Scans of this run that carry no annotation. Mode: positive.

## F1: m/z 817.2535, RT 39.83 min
high: 184.014 / 631.635 / 632.624. mid: 198.991 / 327.248 / 513.401 / 599.601 / 600.594 / 645.576 / 757.051 / 758.869 / 772.817 / 798.789 / 799.762. low: 537.423 / 624.618 / 688.515 / 693.519 / 719.614 / 731.448 / 784.108 / 785.562.

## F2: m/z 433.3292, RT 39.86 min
high: 141.049 / 275.066 / 289.045. mid: 85.109 / 99.061 / 127.056 / 148.937 / 293.105 / 307.230 / 320.910 / 322.844 / 415.308. low: 210.969 / 268.926 / 287.066 / 318.915 / 323.945 / 344.964 / 377.038 / 388.165 / 414.510 / 416.325.

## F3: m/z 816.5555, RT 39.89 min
high: 631.656. mid: 184.027 / 599.627 / 798.703. low: 198.968 / 610.515 / 624.689 / 629.755 / 630.824 / 632.511 / 663.683 / 716.241 / 781.107 / 784.696 / 799.845.

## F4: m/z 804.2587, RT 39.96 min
high: 280.979 / 355.035 / 371.092 / 429.074 / 445.108 / 503.065 / 619.557 / 741.127. mid: 184.025 / 267.031 / 297.071 / 341.114 / 519.094 / 605.630 / 618.578 / 663.485 / 717.641 / 739.834 / 745.369 / 761.571 / 785.733 / 786.633.

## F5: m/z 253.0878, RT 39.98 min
high: 195.030 / 210.961 / 235.130. mid: 193.103 / 197.144 / 217.210. low: 109.091 / 111.047 / 123.149 / 141.165 / 143.129 / 151.144 / 153.054 / 168.984 / 174.952 / 177.048 / 179.151 / 195.849 / 207.160 / 207.861 / 225.153 / 236.087.

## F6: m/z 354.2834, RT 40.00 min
high: 103.050 / 175.092. mid: 337.272. low: 266.979.

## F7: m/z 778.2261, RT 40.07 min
high: 184.057 / 361.366 / 418.299 / 743.278 / 760.599. mid: 355.175 / 371.179 / 431.144 / 504.265 / 505.248 / 593.610 / 637.579 / 742.604 / 759.774. low: 281.039 / 283.098 / 372.275 / 373.226 / 429.223 / 447.242 / 503.230 / 521.201.

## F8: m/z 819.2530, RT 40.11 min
high: 575.583 / 601.586 / 602.565. mid: 463.295 / 633.661 / 634.619 / 647.553 / 801.637. low: 184.035 / 198.972 / 562.333 / 563.243 / 576.491 / 603.560 / 646.554 / 690.434 / 756.626 / 759.613 / 760.592 / 774.022 / 774.724 / 800.605.

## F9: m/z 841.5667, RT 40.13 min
high: 184.072. mid: 198.973 / 625.516 / 657.572. low: 95.086 / 109.101 / 121.101 / 146.982 / 193.037 / 207.999 / 239.286 / 243.992 / 341.303 / 404.173 / 463.219 / 501.587 / 523.015 / 586.249 / 653.204 / 656.578 / 698.456 / 715.648.

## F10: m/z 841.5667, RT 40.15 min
high: 657.675. mid: 625.684 / 656.642. low: 622.563 / 650.598 / 655.619 / 662.657 / 755.612 / 757.700 / 782.766 / 783.636 / 784.652 / 824.671 / 825.689.

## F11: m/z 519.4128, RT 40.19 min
high: 501.567. mid: 459.395 / 461.202 / 474.132 / 502.511 / 503.221. low: 255.219 / 281.043 / 313.275 / 387.261 / 403.372 / 405.219 / 429.344 / 434.154 / 443.447 / 445.292 / 456.524 / 463.337 / 475.271 / 483.564 / 491.442 / 511.514.

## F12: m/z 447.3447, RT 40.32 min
high: 141.111 / 289.116. mid: 85.088 / 99.103 / 307.204. low: 148.982.

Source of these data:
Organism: Mus musculus
Mass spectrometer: LTQ Orbitrap Velos Pro
Run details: method: lipidomics LC-MS/MS positive mode, LTQ Orbitrap Velos Pro; time: 2 days; material: lung
Data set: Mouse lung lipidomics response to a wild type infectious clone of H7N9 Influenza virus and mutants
